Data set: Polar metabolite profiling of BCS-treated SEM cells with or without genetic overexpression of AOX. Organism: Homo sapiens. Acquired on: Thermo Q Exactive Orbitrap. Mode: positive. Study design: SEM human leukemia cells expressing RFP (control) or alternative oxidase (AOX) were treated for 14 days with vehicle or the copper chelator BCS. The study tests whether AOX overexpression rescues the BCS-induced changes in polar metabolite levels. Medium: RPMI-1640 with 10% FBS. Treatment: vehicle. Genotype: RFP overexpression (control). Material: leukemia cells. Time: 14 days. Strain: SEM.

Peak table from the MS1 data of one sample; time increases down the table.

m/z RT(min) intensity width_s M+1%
280.102 7.76 6.6e4 20 -
119.081 7.76 3.9e4 17 -
327.102 7.79 1.8e5 38 -
251.987 7.79 4.9e4 24 -
247.057 7.79 4.5e4 8 -
261.143 7.79 4.5e4 17 -
195.137 7.79 4.4e4 30 -
138.076 7.79 4.1e4 20 -
343.232 7.79 4.0e4 8 -
313.174 7.79 4.0e4 24 -
134.081 7.81 1.4e5 29 -
430.089 7.81 1.4e5 20 -
597.969 7.81 5.4e4 9 -
329.047 7.81 4.5e4 21 -
358.195 7.81 3.9e4 11 -
156.029 7.84 3.7e5 14 -
277.102 7.84 3.6e5 14 11
89.034 7.84 1.9e5 23 -
162.119 7.84 6.2e4 11 -
261.120 7.84 4.0e4 24 -
162.118 7.84 4.0e4 9 -
230.113 7.86 1.1e5 15 -
201.087 7.86 5.3e4 24 -
116.143 7.86 4.0e4 36 -
277.088 7.89 4.5e5 12 -
160.133 7.89 3.0e5 17 -
144.102 7.89 1.5e5 15 -
195.037 7.89 1.0e5 12 -
367.091 7.89 9.2e4 56 -
374.163 7.89 4.6e4 11 -
87.044 7.89 4.4e4 26 -
251.095 7.89 4.2e4 15 -
172.169 7.89 3.9e4 21 -
336.022 7.92 3.1e5 38 -
431.382 7.92 5.5e4 50 -
293.062 7.92 4.4e4 11 -
351.042 7.94 3.5e5 9 12
192.086 7.94 1.0e5 11 -
168.076 7.94 8.7e4 11 -
276.089 7.94 6.1e4 20 -
296.071 7.94 4.8e4 17 -
199.096 7.94 4.6e4 14 -
201.123 7.94 4.0e4 12 -
168.065 7.94 3.8e4 11 -
329.060 7.97 4.1e5 9 14
229.081 7.97 2.2e5 11 -
194.117 7.97 2.1e5 192 -
156.102 7.97 1.4e5 17 -
275.074 7.97 7.6e4 33 -
367.015 7.97 6.2e4 6 -
202.082 7.97 5.5e4 9 -
173.092 7.99 5.4e5 12 8
255.008 8.02 6.0e4 47 -
173.164 8.02 5.2e4 14 -
249.107 8.04 4.8e5 12 -
112.075 8.04 7.5e4 23 -
209.003 8.04 7.5e4 14 -
274.187 8.04 6.3e4 11 -
178.122 8.07 1.6e5 30 -
244.128 8.07 1.6e5 14 -
213.123 8.07 8.5e4 148 -
321.091 8.07 5.9e4 20 -
262.091 8.07 3.9e4 8 -
185.055 8.09 3.3e5 11 -
205.191 8.09 2.5e5 111 -
161.164 8.09 1.6e5 72 -
225.048 8.09 6.2e4 6 -
266.087 8.09 4.5e4 33 -
207.123 8.09 4.0e4 12 -
385.127 8.12 5.6e5 14 13
149.026 8.12 4.5e5 11 -
154.044 8.12 1.6e5 163 -
167.045 8.12 1.2e5 11 -
74.023 8.12 8.5e4 9 -
137.034 8.12 8.4e4 9 -
171.063 8.12 5.1e4 8 -
174.062 8.12 5.0e4 8 -
159.076 8.12 5.0e4 23 -
147.022 8.12 4.8e4 20 -
151.029 8.14 2.0e5 32 -
359.037 8.14 1.0e5 14 -
102.127 8.17 5.8e5 26 -
106.086 8.17 5.7e5 18 -
247.128 8.17 4.6e5 10 -
214.071 8.17 2.1e5 22 -
87.091 8.17 1.9e5 159 -
331.043 8.17 1.4e5 7 -
311.107 8.17 1.2e5 48 -
117.113 8.17 9.2e4 11 -
469.274 8.17 8.5e4 29 -
213.015 8.17 8.5e4 7 -
326.087 8.17 8.3e4 6 -
118.122 8.17 8.3e4 83 -
759.212 8.17 4.5e4 20 -
203.102 8.19 2.8e5 16 -
507.035 8.19 5.2e4 6 -
366.113 8.22 2.4e5 10 -
186.076 8.22 1.5e5 15 -
298.092 8.22 1.5e5 7 -
413.060 8.22 1.4e5 9 -
150.076 8.22 1.1e5 10 -
160.060 8.22 7.1e4 18 -
173.020 8.24 5.5e5 9 -
810.126 8.24 3.1e5 12 31
291.020 8.24 2.0e5 10 -
180.086 8.24 1.6e5 12 -
250.050 8.24 1.4e5 80 -
645.012 8.24 1.2e5 7 -
366.974 8.24 1.1e5 12 -
194.102 8.24 1.0e5 41 -
140.070 8.24 8.0e4 9 -
350.119 8.24 7.8e4 6 -
217.070 8.24 6.3e4 21 -
155.045 8.27 5.8e5 12 -
132.065 8.27 5.4e5 15 -
205.068 8.27 5.2e5 13 -
237.107 8.27 4.5e5 18 -
215.055 8.27 4.4e5 21 -
285.012 8.27 3.9e5 9 -
98.984 8.27 3.5e5 12 -
258.044 8.27 3.3e5 6 -
292.114 8.27 3.1e5 7 -
305.000 8.27 2.9e5 12 -
340.985 8.27 2.5e5 9 -
168.076 8.27 2.5e5 9 -
194.084 8.27 2.4e5 19 -
344.089 8.27 1.9e5 9 -
178.034 8.27 1.8e5 15 -
160.024 8.27 1.6e5 18 -
660.059 8.27 1.4e5 12 -
245.112 8.27 1.4e5 15 -
514.054 8.27 1.4e5 10 -
296.096 8.27 1.4e5 22 -
213.094 8.27 1.2e5 9 -
129.066 8.27 1.2e5 15 -
197.044 8.27 1.1e5 12 -
336.071 8.27 1.1e5 9 -
605.060 8.27 1.1e5 12 -
346.988 8.27 1.0e5 6 -
270.118 8.27 9.5e4 18 -
260.075 8.27 8.1e4 24 -
313.175 8.27 7.2e4 16 -
284.196 8.27 6.9e4 67 -
174.059 8.27 6.0e4 63 -
242.086 8.29 5.3e5 12 -
393.048 8.29 5.2e5 13 -
233.076 8.29 5.0e5 35 -
90.055 8.29 3.8e5 12 -
224.076 8.29 3.6e5 12 -
293.037 8.29 3.6e5 12 -
183.086 8.29 3.5e5 7 -
450.046 8.29 3.2e5 10 -
253.103 8.29 3.2e5 45 -
195.061 8.29 3.0e5 13 -
185.092 8.29 3.0e5 6 -
162.039 8.29 2.9e5 10 -
360.966 8.29 2.8e5 10 -
227.102 8.29 2.7e5 15 -
503.049 8.29 2.6e5 13 -
278.086 8.29 2.5e5 12 -
389.054 8.29 2.3e5 13 -
250.987 8.29 2.2e5 79 -
240.071 8.29 2.1e5 12 -
217.081 8.29 2.1e5 13 -
245.065 8.29 2.1e5 10 -
243.054 8.29 2.0e5 18 -
244.081 8.29 1.8e5 10 -
255.118 8.29 1.8e5 15 -
349.086 8.29 1.6e5 16 -
79.228 8.29 1.6e5 10 -
130.061 8.29 1.5e5 12 -
322.007 8.29 1.5e5 12 -
332.060 8.29 1.4e5 12 -
70.065 8.29 1.3e5 9 -
207.061 8.29 1.3e5 16 -
127.050 8.29 1.3e5 13 -
554.051 8.29 1.3e5 12 -
168.069 8.29 1.2e5 19 -
112.039 8.29 1.2e5 15 -
399.085 8.29 1.2e5 21 -
268.102 8.29 1.1e5 15 -
85.028 8.29 1.1e5 13 -
239.065 8.29 1.1e5 16 -
297.068 8.29 1.0e5 10 -
229.957 8.29 9.9e4 6 -
289.030 8.29 9.8e4 9 -
113.023 8.29 9.5e4 6 -
172.024 8.29 8.8e4 10 -
266.086 8.29 8.4e4 14 -
248.076 8.29 8.1e4 42 -
115.039 8.29 7.8e4 7 -
609.055 8.29 7.7e4 6 -
285.093 8.29 7.4e4 41 -
336.325 8.29 7.3e4 7 -
656.065 8.29 7.3e4 7 -
339.045 8.29 7.2e4 12 -
120.044 8.29 7.1e4 16 -
79.672 8.29 6.8e4 7 -
501.052 8.32 5.6e5 12 -
497.058 8.32 5.2e5 12 -
